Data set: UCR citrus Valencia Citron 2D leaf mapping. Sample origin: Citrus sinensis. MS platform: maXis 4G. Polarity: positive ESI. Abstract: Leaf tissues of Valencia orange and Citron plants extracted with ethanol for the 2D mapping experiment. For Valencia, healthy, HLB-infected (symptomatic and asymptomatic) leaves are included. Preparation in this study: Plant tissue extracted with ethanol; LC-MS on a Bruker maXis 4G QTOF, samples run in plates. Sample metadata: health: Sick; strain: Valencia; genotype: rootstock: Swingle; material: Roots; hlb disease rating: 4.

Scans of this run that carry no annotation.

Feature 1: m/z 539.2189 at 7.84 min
233.1243, 13%; 234.1306, 13%; 244.0619, 53%; 245.0597, 12%; 250.1573, 32%; 252.1693, 10%; 272.0565, 100%; 273.0584, 22%; 274.0652, 17%; 282.0825, 10%; 498.4892, 10%; 521.2075, 51%; 522.2093, 15%; 539.2228, 84%

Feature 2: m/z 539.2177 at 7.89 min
184.0739, 37%; 206.0976, 5%; 234.1243, 6%; 244.0611, 57%; 245.0644, 10%; 249.1424, 4%; 250.1539, 9%; 272.0547, 100%; 273.0525, 15%; 274.0700, 15%; 507.5022, 8%; 521.2054, 11%; 536.3647, 10%; 539.2197, 50%

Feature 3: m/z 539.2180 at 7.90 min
182.1062, 6%; 184.0739, 33%; 244.0608, 41%; 250.1607, 7%; 252.1750, 10%; 253.1794, 7%; 272.0563, 100%; 273.0584, 10%; 274.0721, 19%; 276.0794, 5%; 521.2045, 22%; 523.2171, 7%; 536.3731, 9%; 539.2165, 48%

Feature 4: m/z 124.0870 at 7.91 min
84.9615, 5%; 124.0875, 100%

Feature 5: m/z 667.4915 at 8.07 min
81.0306, 5%; 125.0555, 11%; 243.1740, 15%; 337.1035, 4%; 345.2406, 100%; 346.2454, 19%; 349.1416, 23%; 350.1447, 5%

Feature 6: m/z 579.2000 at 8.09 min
255.1677, 7%; 258.0841, 14%; 268.0714, 16%; 273.0699, 8%; 321.1484, 8%; 325.0987, 9%; 334.1118, 16%; 335.1276, 21%; 349.1381, 38%; 350.1371, 10%; 477.1165, 7%; 510.1215, 8%; 559.2189, 7%; 579.1956, 100%

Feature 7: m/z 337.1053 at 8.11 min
81.0728, 4%; 107.0867, 5%; 165.1671, 4%; 173.0163, 6%; 240.0261, 7%; 270.0743, 4%; 278.0460, 4%; 305.0994, 4%; 308.0872, 8%; 308.1725, 6%; 316.0964, 4%; 325.1010, 6%; 332.9498, 8%; 337.1045, 100%

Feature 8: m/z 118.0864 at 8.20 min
104.9372, 11%; 118.0871, 100%

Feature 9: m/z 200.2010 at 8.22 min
83.0767, 8%; 84.0826, 6%; 97.1055, 11%; 115.9583, 6%; 117.9354, 5%; 132.9880, 9%; 145.1071, 6%; 146.0686, 9%; 155.9734, 6%; 158.9576, 6%; 167.0543, 10%; 182.1178, 5%; 196.0556, 8%; 200.1991, 100%

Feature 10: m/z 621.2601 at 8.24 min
252.1376, 12%; 266.1551, 6%; 284.0587, 7%; 310.1045, 16%; 324.0877, 11%; 338.1018, 41%; 339.1133, 7%; 340.1170, 29%; 341.1231, 5%; 390.0999, 8%; 420.1459, 15%; 421.1459, 5%; 603.2536, 5%; 621.2571, 100%

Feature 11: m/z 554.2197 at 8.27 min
167.9313, 3%; 254.0443, 4%; 257.0840, 4%; 267.0540, 4%; 286.0750, 5%; 292.1035, 4%; 306.0700, 3%; 310.1102, 35%; 324.0981, 4%; 338.1055, 21%; 339.1179, 4%; 340.1182, 4%; 536.2072, 7%; 554.2178, 100%

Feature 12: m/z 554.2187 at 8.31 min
233.0330, 9%; 245.0815, 11%; 258.0742, 39%; 262.0624, 9%; 286.0693, 20%; 298.0666, 9%; 310.0724, 13%; 310.1036, 20%; 327.1697, 21%; 338.1017, 29%; 339.1066, 9%; 533.3040, 9%; 536.2169, 12%; 554.2219, 100%

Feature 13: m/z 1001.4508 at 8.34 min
349.1404, 100%; 350.1439, 15%; 367.1529, 31%; 368.1569, 7%; 390.1722, 5%; 675.2904, 42%; 676.2993, 14%; 677.2920, 4%

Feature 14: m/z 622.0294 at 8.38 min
249.9014, 8%; 287.9497, 13%; 310.1171, 10%; 338.1033, 8%; 340.1118, 22%; 351.9791, 10%; 361.2331, 9%; 393.9661, 10%; 477.9892, 14%; 507.1292, 10%; 539.9961, 11%; 619.3782, 12%; 620.3058, 9%; 622.0307, 100%

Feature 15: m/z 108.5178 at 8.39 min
87.0061, 100%; 89.9507, 47%; 105.0137, 49%

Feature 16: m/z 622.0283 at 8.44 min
223.0640, 11%; 229.9247, 11%; 259.0998, 14%; 297.2419, 35%; 337.1115, 17%; 338.1172, 21%; 346.1604, 12%; 474.7748, 13%; 585.1328, 15%; 586.2014, 11%; 605.2558, 17%; 619.4371, 12%; 620.4980, 20%; 622.0313, 100%

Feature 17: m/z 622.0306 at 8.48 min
84.0820, 6%; 98.9551, 9%; 167.0769, 8%; 247.9354, 8%; 288.9264, 8%; 290.1350, 8%; 311.9306, 11%; 349.9333, 8%; 411.9828, 8%; 413.9768, 7%; 540.0001, 10%; 578.8195, 7%; 620.4355, 8%; 622.0275, 100%

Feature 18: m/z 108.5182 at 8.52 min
87.0057, 15%; 89.4550, 8%; 96.0083, 7%; 97.5141, 10%; 98.5125, 100%; 105.5151, 7%

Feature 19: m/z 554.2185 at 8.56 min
250.1564, 4%; 258.0745, 15%; 259.0789, 4%; 280.0651, 5%; 286.0724, 33%; 287.0748, 5%; 288.0861, 7%; 310.1089, 24%; 311.1071, 3%; 338.1025, 37%; 339.1088, 8%; 340.1147, 4%; 535.2266, 6%; 554.2189, 100%

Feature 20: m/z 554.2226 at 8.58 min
250.1538, 10%; 258.0780, 39%; 259.0828, 6%; 286.0707, 50%; 287.0758, 20%; 288.0862, 5%; 289.0862, 5%; 310.1060, 28%; 338.1060, 33%; 339.1015, 8%; 340.1111, 7%; 535.2179, 19%; 536.2039, 8%; 554.2191, 100%

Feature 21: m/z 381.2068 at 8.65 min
93.0711, 6%; 135.1179, 23%; 203.0341, 15%; 247.0954, 12%; 259.0946, 28%; 273.1156, 12%; 283.1004, 5%; 284.1030, 5%; 287.1266, 5%; 313.1466, 7%; 325.1413, 7%; 339.1586, 29%; 340.1651, 6%; 381.2096, 100%

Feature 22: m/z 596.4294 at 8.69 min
133.1033, 6%; 135.1188, 8%; 175.1473, 5%; 250.1535, 5%; 337.1080, 9%; 371.4603, 5%; 381.2719, 7%; 394.9356, 5%; 436.3314, 8%; 493.3257, 7%; 511.3357, 6%; 524.5521, 5%; 537.4012, 23%; 596.4289, 100%

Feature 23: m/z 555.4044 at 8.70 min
123.1159, 47%; 173.1359, 40%; 189.1620, 40%; 227.1453, 48%; 231.1781, 36%; 286.0711, 73%; 310.1082, 42%; 338.1020, 50%; 363.2707, 40%; 381.2780, 69%; 435.3210, 40%; 465.3313, 50%; 483.3581, 39%; 555.4092, 100%

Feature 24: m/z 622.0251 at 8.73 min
147.1195, 9%; 267.9427, 12%; 310.1028, 34%; 311.0984, 10%; 338.1028, 49%; 339.1057, 9%; 341.2106, 10%; 363.2697, 21%; 509.2918, 13%; 618.2856, 10%; 618.4832, 10%; 619.4643, 30%; 620.4393, 16%; 622.0227, 100%

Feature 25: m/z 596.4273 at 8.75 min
173.1306, 13%; 181.0879, 11%; 196.1115, 51%; 238.1587, 11%; 266.1491, 11%; 267.1589, 15%; 284.1656, 29%; 313.1434, 14%; 337.1039, 12%; 417.3206, 8%; 537.3966, 19%; 538.3953, 17%; 573.3140, 10%; 596.4274, 100%

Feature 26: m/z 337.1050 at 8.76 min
123.1214, 7%; 133.0480, 8%; 137.1335, 8%; 182.0947, 6%; 185.1114, 7%; 198.0059, 6%; 244.1421, 8%; 246.1338, 7%; 272.9192, 7%; 280.9368, 6%; 294.6821, 6%; 319.2937, 7%; 335.1394, 6%; 337.1038, 100%

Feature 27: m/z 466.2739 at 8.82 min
181.0950, 13%; 194.0983, 13%; 196.1145, 11%; 201.0929, 15%; 220.1103, 18%; 234.1303, 25%; 235.1377, 15%; 246.1279, 11%; 250.1587, 100%; 251.1666, 12%; 283.1707, 14%; 316.2031, 20%; 339.2917, 16%; 466.2748, 82%

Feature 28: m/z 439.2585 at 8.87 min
201.0928, 14%; 225.1281, 16%; 239.1539, 27%; 257.0597, 15%; 372.0832, 14%; 381.2816, 16%; 382.2213, 15%; 400.1853, 20%; 400.7970, 19%; 409.1877, 100%; 409.6904, 47%; 410.1894, 23%; 418.1918, 17%; 418.6904, 19%

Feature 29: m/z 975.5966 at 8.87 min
381.2081, 48%; 382.2079, 22%; 383.2068, 5%; 403.1874, 38%; 404.1942, 12%; 493.3335, 6%; 595.3983, 100%; 596.3570, 6%; 596.4033, 30%; 597.4080, 10%; 975.6108, 5%

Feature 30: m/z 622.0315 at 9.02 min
82.9446, 7%; 173.0582, 8%; 243.0620, 9%; 338.1014, 12%; 339.9638, 9%; 341.0857, 11%; 365.1593, 9%; 400.3185, 8%; 449.0676, 7%; 457.8082, 7%; 533.1610, 7%; 541.0274, 7%; 620.0542, 9%; 622.0283, 100%

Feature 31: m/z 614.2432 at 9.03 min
243.0778, 6%; 258.0886, 13%; 280.1314, 7%; 298.1255, 7%; 302.1019, 14%; 314.1605, 7%; 354.1342, 8%; 368.1422, 6%; 380.7604, 7%; 433.1277, 8%; 518.8299, 6%; 568.0605, 8%; 612.2288, 11%; 614.2369, 100%

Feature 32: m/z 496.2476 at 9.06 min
184.1125, 8%; 196.1134, 11%; 203.0347, 8%; 215.0294, 12%; 215.0721, 19%; 257.0810, 100%; 258.0815, 21%; 272.8629, 6%; 313.1093, 10%; 313.1442, 28%; 314.1514, 18%; 384.1230, 9%; 440.1856, 8%; 496.2510, 80%

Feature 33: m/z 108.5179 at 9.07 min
87.0058, 100%; 96.0139, 55%; 98.0114, 82%

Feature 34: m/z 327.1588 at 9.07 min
211.0798, 13%; 239.0687, 34%; 243.0681, 11%; 255.0639, 10%; 258.7955, 8%; 259.0982, 9%; 267.0757, 8%; 271.0942, 22%; 271.8435, 12%; 285.1141, 20%; 297.1094, 12%; 310.1027, 7%; 325.1047, 8%; 327.1569, 100%

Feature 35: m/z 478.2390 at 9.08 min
141.0708, 10%; 194.0955, 14%; 234.1296, 14%; 235.1356, 17%; 250.1594, 100%; 251.0702, 23%; 251.1648, 26%; 263.1718, 10%; 276.9519, 9%; 316.2014, 14%; 328.0973, 14%; 341.8899, 9%; 406.1508, 18%; 478.2360, 36%

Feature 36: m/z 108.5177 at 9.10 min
96.0105, 42%; 98.0157, 100%; 104.0171, 49%; 106.0344, 41%

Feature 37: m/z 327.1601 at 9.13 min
183.0808, 7%; 202.0513, 7%; 229.0497, 9%; 239.0703, 20%; 241.0511, 8%; 253.0765, 15%; 255.0666, 7%; 259.1070, 9%; 269.1126, 13%; 271.0909, 15%; 272.0966, 10%; 297.1151, 16%; 309.1477, 12%; 327.1566, 100%

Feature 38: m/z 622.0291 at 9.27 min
133.0291, 7%; 254.9248, 8%; 264.8815, 8%; 265.9473, 10%; 333.9576, 7%; 395.8173, 8%; 413.9789, 10%; 480.7653, 9%; 540.0098, 12%; 569.0302, 8%; 577.0056, 8%; 583.6641, 7%; 596.1552, 7%; 622.0282, 100%

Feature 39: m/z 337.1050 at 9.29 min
151.1522, 9%; 159.0015, 12%; 166.9107, 5%; 241.0913, 8%; 255.2045, 11%; 261.1064, 13%; 274.8173, 7%; 283.2367, 10%; 311.0054, 6%; 313.0213, 7%; 330.8929, 10%; 335.1271, 15%; 337.1033, 100%

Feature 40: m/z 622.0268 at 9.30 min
120.0873, 12%; 162.9204, 10%; 229.0781, 9%; 245.0540, 9%; 261.0658, 10%; 313.1407, 9%; 314.1643, 11%; 338.0999, 16%; 393.9716, 20%; 403.1879, 12%; 540.0093, 11%; 557.9156, 10%; 619.2767, 12%; 622.0345, 100%

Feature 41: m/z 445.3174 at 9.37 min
183.1751, 4%; 187.0977, 5%; 241.2168, 100%; 242.2215, 16%; 245.1384, 11%; 334.1197, 19%; 335.1237, 14%; 336.1326, 5%; 403.1882, 59%; 404.1885, 17%; 427.3028, 21%

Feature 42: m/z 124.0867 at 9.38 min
84.9566, 6%; 124.0862, 100%

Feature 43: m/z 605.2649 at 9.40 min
234.1318, 7%; 249.1562, 7%; 310.0677, 6%; 310.1075, 37%; 321.2372, 8%; 324.1259, 6%; 338.1021, 51%; 339.1075, 16%; 340.1077, 10%; 384.0107, 7%; 587.2502, 67%; 588.2627, 30%; 589.2543, 9%; 605.2666, 100%

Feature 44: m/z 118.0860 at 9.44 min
116.9737, 18%; 117.0713, 8%; 117.9349, 6%; 117.9621, 16%; 117.9810, 8%; 118.0511, 7%; 118.0861, 100%

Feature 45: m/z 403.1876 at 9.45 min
127.1124, 15%; 191.8887, 11%; 226.9528, 11%; 262.9021, 12%; 262.9249, 15%; 287.0739, 16%; 303.0529, 11%; 334.1205, 39%; 335.1280, 65%; 336.1280, 37%; 337.2183, 14%; 372.1128, 12%; 379.0717, 12%; 403.1912, 100%

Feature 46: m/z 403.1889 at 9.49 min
102.9708, 13%; 116.9477, 10%; 139.9893, 10%; 145.0098, 9%; 224.9906, 13%; 319.1187, 13%; 320.0706, 8%; 323.0840, 9%; 333.1014, 9%; 334.1189, 38%; 335.1317, 29%; 354.8186, 10%; 359.8525, 9%; 403.1837, 100%

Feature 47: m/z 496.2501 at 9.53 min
183.1065, 5%; 184.1124, 17%; 215.0356, 9%; 215.0663, 8%; 229.0867, 5%; 243.1075, 5%; 257.0820, 16%; 258.0829, 6%; 271.0953, 17%; 313.1428, 100%; 314.1447, 22%; 440.1875, 10%; 441.1865, 9%; 496.2518, 40%

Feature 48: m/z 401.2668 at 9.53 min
118.9957, 5%; 120.0806, 5%; 213.0531, 9%; 235.1336, 5%; 312.8578, 6%; 334.1164, 12%; 335.8801, 5%; 339.1635, 6%; 354.9378, 6%; 356.1075, 5%; 368.2597, 8%; 379.0156, 6%; 399.3106, 7%; 401.2682, 100%

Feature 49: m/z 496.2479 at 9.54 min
183.1029, 7%; 184.1136, 11%; 215.0356, 9%; 215.0723, 8%; 224.1491, 10%; 229.0856, 17%; 245.0885, 7%; 257.0810, 17%; 271.0994, 8%; 272.0982, 7%; 313.1443, 100%; 314.1508, 29%; 440.1794, 17%; 496.2474, 25%

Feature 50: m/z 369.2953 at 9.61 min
107.9662, 9%; 129.0508, 13%; 181.0825, 13%; 220.9261, 12%; 230.8634, 10%; 244.0983, 12%; 251.1708, 8%; 300.8230, 10%; 317.8807, 9%; 320.8001, 8%; 345.8145, 8%; 367.0688, 8%; 367.1782, 10%; 369.2935, 100%

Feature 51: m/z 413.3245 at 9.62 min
96.9735, 10%; 135.0004, 7%; 203.1010, 6%; 228.0452, 7%; 234.9224, 6%; 293.0679, 7%; 336.0760, 6%; 346.0951, 7%; 351.3152, 12%; 353.2810, 7%; 359.7292, 7%; 372.9219, 8%; 373.9409, 7%; 413.3245, 100%

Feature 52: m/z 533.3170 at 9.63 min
220.1127, 8%; 234.1269, 10%; 235.1382, 7%; 250.1599, 100%; 251.1616, 14%

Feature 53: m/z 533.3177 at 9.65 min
220.1143, 15%; 234.1259, 10%; 235.1358, 16%; 250.1594, 100%; 251.1630, 19%; 445.2656, 5%; 533.3173, 5%

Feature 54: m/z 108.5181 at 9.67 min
85.0126, 100%; 87.0062, 80%; 89.9131, 44%; 97.0129, 78%

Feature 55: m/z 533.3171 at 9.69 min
168.0802, 10%; 180.0757, 7%; 194.0966, 6%; 235.1372, 7%; 249.1562, 8%; 250.1178, 9%; 250.1607, 100%; 251.1640, 14%; 290.0564, 7%; 406.7843, 7%; 411.2017, 8%; 426.9984, 8%; 427.1503, 6%; 533.3137, 9%

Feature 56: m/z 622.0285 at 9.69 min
216.9750, 13%; 233.0153, 18%; 256.8741, 14%; 327.0819, 14%; 393.9677, 17%; 455.9961, 17%; 475.9938, 18%; 477.9900, 21%; 539.9952, 16%; 540.9969, 18%; 558.0316, 18%; 597.8947, 15%; 607.8861, 15%; 622.0292, 100%

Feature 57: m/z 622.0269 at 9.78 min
92.0099, 13%; 132.0823, 13%; 179.1063, 12%; 246.9290, 9%; 267.9475, 9%; 311.9370, 13%; 381.2041, 17%; 384.7865, 9%; 393.9616, 12%; 394.1235, 13%; 413.9705, 10%; 475.9874, 14%; 540.0049, 9%; 622.0293, 100%

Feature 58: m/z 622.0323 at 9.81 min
121.0336, 10%; 185.9491, 11%; 212.9149, 15%; 224.0993, 17%; 226.9541, 9%; 236.9294, 9%; 283.0572, 10%; 370.1603, 9%; 477.9956, 11%; 481.3726, 12%; 540.0039, 25%; 579.6003, 11%; 619.3573, 19%; 622.0291, 100%

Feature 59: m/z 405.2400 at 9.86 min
108.0889, 7%; 162.0361, 7%; 189.0528, 26%; 190.0550, 9%; 199.0430, 13%; 203.0498, 7%; 203.0752, 16%; 255.1014, 19%; 269.1138, 6%; 293.1265, 9%; 319.0950, 7%; 335.1550, 8%; 403.1898, 100%; 405.2423, 21%

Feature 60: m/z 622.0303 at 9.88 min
162.9131, 12%; 215.0235, 10%; 229.9146, 11%; 254.0621, 12%; 258.0794, 10%; 278.9713, 10%; 287.9410, 17%; 289.9431, 10%; 316.9348, 10%; 327.1523, 12%; 414.9698, 13%; 564.2734, 12%; 566.9922, 10%; 622.0281, 100%

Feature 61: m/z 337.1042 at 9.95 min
83.0881, 8%; 186.0830, 9%; 186.9911, 12%; 190.8814, 8%; 200.0382, 8%; 242.9201, 8%; 283.8625, 7%; 287.0579, 10%; 290.8720, 10%; 296.3000, 9%; 306.9352, 7%; 310.9109, 11%; 334.9422, 7%; 337.1057, 100%

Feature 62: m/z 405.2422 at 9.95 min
82.9480, 15%; 132.0550, 13%; 163.1491, 54%; 187.0414, 19%; 189.0557, 67%; 203.0722, 51%; 217.0868, 15%; 243.1011, 25%; 255.1004, 100%; 269.1169, 33%; 270.1172, 19%; 281.1301, 21%; 323.1684, 26%; 405.2467, 52%

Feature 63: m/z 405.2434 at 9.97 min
149.1318, 10%; 163.1462, 14%; 189.0565, 100%; 190.0561, 19%; 203.0711, 28%; 243.1025, 14%; 255.1029, 61%; 256.1006, 18%; 269.1148, 69%; 270.1133, 11%; 295.1356, 18%; 321.8517, 14%; 349.1777, 15%; 405.2483, 53%

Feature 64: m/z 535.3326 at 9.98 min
168.0854, 5%; 181.0897, 4%; 196.1124, 26%; 197.1177, 7%; 250.1565, 7%; 252.1752, 100%; 253.1788, 36%; 447.2717, 6%; 477.3362, 4%; 535.3296, 11%

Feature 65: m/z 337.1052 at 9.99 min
139.9897, 10%; 157.0418, 13%; 177.1697, 8%; 202.1295, 7%; 243.0601, 13%; 256.8005, 7%; 261.0664, 9%; 293.8888, 9%; 295.2388, 7%; 297.1823, 10%; 310.8521, 10%; 317.0767, 7%; 335.1780, 28%; 337.1039, 100%

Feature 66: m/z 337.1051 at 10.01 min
85.1001, 5%; 162.9064, 6%; 197.9671, 5%; 203.0202, 6%; 221.1484, 7%; 222.0360, 4%; 241.2201, 5%; 255.0403, 6%; 270.8661, 5%; 306.1372, 7%; 308.7670, 4%; 332.8374, 5%; 335.2638, 10%; 337.1055, 100%

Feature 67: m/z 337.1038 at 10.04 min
185.0023, 9%; 220.8613, 9%; 241.2192, 14%; 242.2175, 6%; 254.8944, 5%; 255.8896, 11%; 257.0195, 10%; 261.0649, 9%; 268.7990, 5%; 315.0445, 8%; 318.2904, 5%; 330.8120, 7%; 335.1833, 54%; 337.1012, 100%

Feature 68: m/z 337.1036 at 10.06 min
152.1511, 9%; 160.9113, 6%; 167.0056, 8%; 241.2295, 6%; 245.1399, 8%; 252.2387, 7%; 271.1366, 6%; 303.7396, 6%; 312.9915, 6%; 315.1087, 7%; 331.2232, 10%; 335.1787, 20%; 335.2253, 7%; 337.1059, 100%

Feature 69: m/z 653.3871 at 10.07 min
227.0895, 3%; 241.2188, 5%; 242.2206, 1%; 245.1397, 2%; 267.1250, 1%; 337.1017, 1%; 409.2563, 3%; 410.2556, 1%; 413.1810, 10%; 414.1815, 2%; 449.2840, 2%; 453.2146, 2%; 650.2250, 1%; 653.3873, 100%

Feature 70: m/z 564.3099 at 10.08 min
168.0748, 20%; 236.1064, 10%; 257.0748, 16%; 271.0998, 10%; 287.1241, 13%; 288.1346, 14%; 313.1463, 100%; 314.1434, 21%; 391.1534, 11%; 454.2401, 14%; 455.2313, 10%; 490.7100, 10%; 495.2329, 15%; 564.3143, 79%

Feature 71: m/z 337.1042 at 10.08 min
157.0186, 5%; 187.0943, 7%; 208.1053, 8%; 221.0332, 5%; 241.2175, 7%; 273.2280, 7%; 279.0750, 6%; 286.7513, 10%; 306.9819, 6%; 331.1405, 6%; 331.2127, 22%; 332.2220, 5%; 335.1883, 19%; 337.1033, 100%

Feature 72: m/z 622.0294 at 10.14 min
124.0057, 7%; 164.0411, 6%; 179.0376, 9%; 257.0819, 7%; 261.8611, 6%; 267.0746, 9%; 309.1012, 8%; 331.9494, 7%; 354.9360, 7%; 397.2057, 7%; 453.0075, 8%; 477.9843, 7%; 564.2346, 12%; 622.0308, 100%

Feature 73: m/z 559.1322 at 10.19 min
223.0667, 6%; 224.0629, 4%; 225.0555, 8%; 226.0504, 7%; 227.0522, 8%; 287.0046, 5%; 290.8656, 4%; 301.0594, 5%; 302.0675, 6%; 357.0662, 9%; 371.0992, 7%; 373.0970, 12%; 374.1025, 6%; 559.1306, 100%

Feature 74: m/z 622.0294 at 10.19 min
167.9375, 10%; 181.0899, 12%; 204.9771, 10%; 220.9285, 12%; 248.1469, 12%; 259.0985, 11%; 266.1588, 15%; 307.2166, 11%; 329.9526, 10%; 331.9553, 10%; 487.1373, 15%; 539.9767, 16%; 554.1955, 13%; 622.0264, 100%

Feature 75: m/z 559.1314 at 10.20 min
223.0626, 4%; 225.0397, 5%; 227.0396, 4%; 287.0061, 3%; 299.0702, 5%; 300.0617, 3%; 301.0527, 2%; 355.0700, 3%; 357.0675, 9%; 371.1055, 6%; 372.1048, 5%; 373.1011, 17%; 374.0951, 4%; 559.1309, 100%

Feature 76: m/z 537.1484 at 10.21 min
223.0649, 64%; 224.0612, 10%; 225.0429, 60%; 227.0335, 10%; 266.9991, 11%; 281.0496, 13%; 285.0128, 29%; 286.0096, 19%; 299.0661, 40%; 355.0731, 58%; 356.0767, 25%; 371.1011, 100%; 372.0985, 31%; 373.0980, 15%

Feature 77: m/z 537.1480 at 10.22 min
223.0645, 76%; 224.0616, 24%; 225.0415, 62%; 227.0393, 24%; 267.0012, 24%; 285.0105, 48%; 297.0866, 31%; 299.0623, 77%; 355.0695, 100%; 356.0692, 33%; 357.0681, 24%; 371.1018, 79%; 372.1040, 33%; 373.0948, 24%

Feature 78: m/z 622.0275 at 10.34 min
181.9693, 18%; 183.9462, 14%; 186.9605, 12%; 203.1613, 15%; 226.9369, 11%; 243.9386, 17%; 244.0673, 13%; 257.0889, 17%; 287.9008, 16%; 292.9367, 13%; 373.0392, 14%; 437.2400, 13%; 569.6580, 11%; 622.0361, 100%

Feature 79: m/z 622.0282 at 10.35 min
162.9082, 8%; 229.0877, 7%; 243.9550, 8%; 253.0864, 8%; 267.0575, 10%; 290.9416, 8%; 340.2265, 7%; 371.8330, 7%; 483.3784, 7%; 495.4031, 7%; 500.1830, 13%; 502.5941, 8%; 540.0272, 8%; 622.0267, 100%

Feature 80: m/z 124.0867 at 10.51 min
123.0710, 3%; 123.0959, 11%; 124.0395, 2%; 124.0866, 100%

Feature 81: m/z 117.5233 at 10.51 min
92.9509, 89%; 94.9438, 100%; 113.9636, 100%

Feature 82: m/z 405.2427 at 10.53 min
153.0649, 9%; 181.9201, 7%; 227.0708, 7%; 243.1019, 60%; 244.1055, 8%; 249.0928, 6%; 266.9823, 8%; 273.0632, 7%; 281.1241, 8%; 285.1438, 8%; 340.9247, 7%; 346.2502, 7%; 388.1566, 6%; 405.2423, 100%

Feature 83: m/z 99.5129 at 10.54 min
88.0073, 12%; 88.5014, 22%; 97.0109, 100%; 97.1464, 8%; 99.5121, 55%

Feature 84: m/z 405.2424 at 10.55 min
117.9990, 12%; 151.9407, 9%; 176.9196, 11%; 177.0625, 15%; 202.9270, 9%; 211.0473, 14%; 227.0651, 13%; 258.0918, 12%; 260.9668, 12%; 266.9584, 10%; 270.8061, 13%; 333.8333, 9%; 361.0149, 11%; 405.2400, 100%

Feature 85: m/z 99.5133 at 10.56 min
79.0035, 15%; 88.0040, 28%; 97.0101, 100%; 97.9393, 10%

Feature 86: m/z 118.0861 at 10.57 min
75.9476, 4%; 118.0867, 100%

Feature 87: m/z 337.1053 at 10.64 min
132.9924, 8%; 139.1368, 7%; 153.1319, 6%; 173.0942, 5%; 197.1324, 5%; 222.9023, 4%; 292.8500, 10%; 326.8945, 6%; 333.8574, 6%; 335.2284, 11%; 337.1014, 100%

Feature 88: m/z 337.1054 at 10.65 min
107.9695, 10%; 109.0298, 10%; 133.0993, 6%; 174.0449, 11%; 203.8777, 6%; 212.8673, 7%; 218.1531, 6%; 228.8968, 8%; 258.0910, 5%; 301.2874, 5%; 319.2953, 9%; 321.2827, 6%; 334.9221, 9%; 337.1054, 100%

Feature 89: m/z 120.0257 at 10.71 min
78.9326, 60%; 97.0047, 47%; 106.0116, 100%; 111.0031, 66%; 114.9801, 45%; 118.0896, 49%

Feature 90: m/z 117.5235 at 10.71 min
76.9269, 86%; 94.9444, 100%

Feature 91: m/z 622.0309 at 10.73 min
227.9276, 7%; 229.9211, 7%; 247.9348, 7%; 266.9463, 13%; 330.7969, 14%; 331.9540, 10%; 349.9589, 6%; 351.9476, 6%; 437.1209, 7%; 477.9879, 8%; 545.2311, 8%; 579.7874, 7%; 599.9223, 8%; 622.0292, 100%
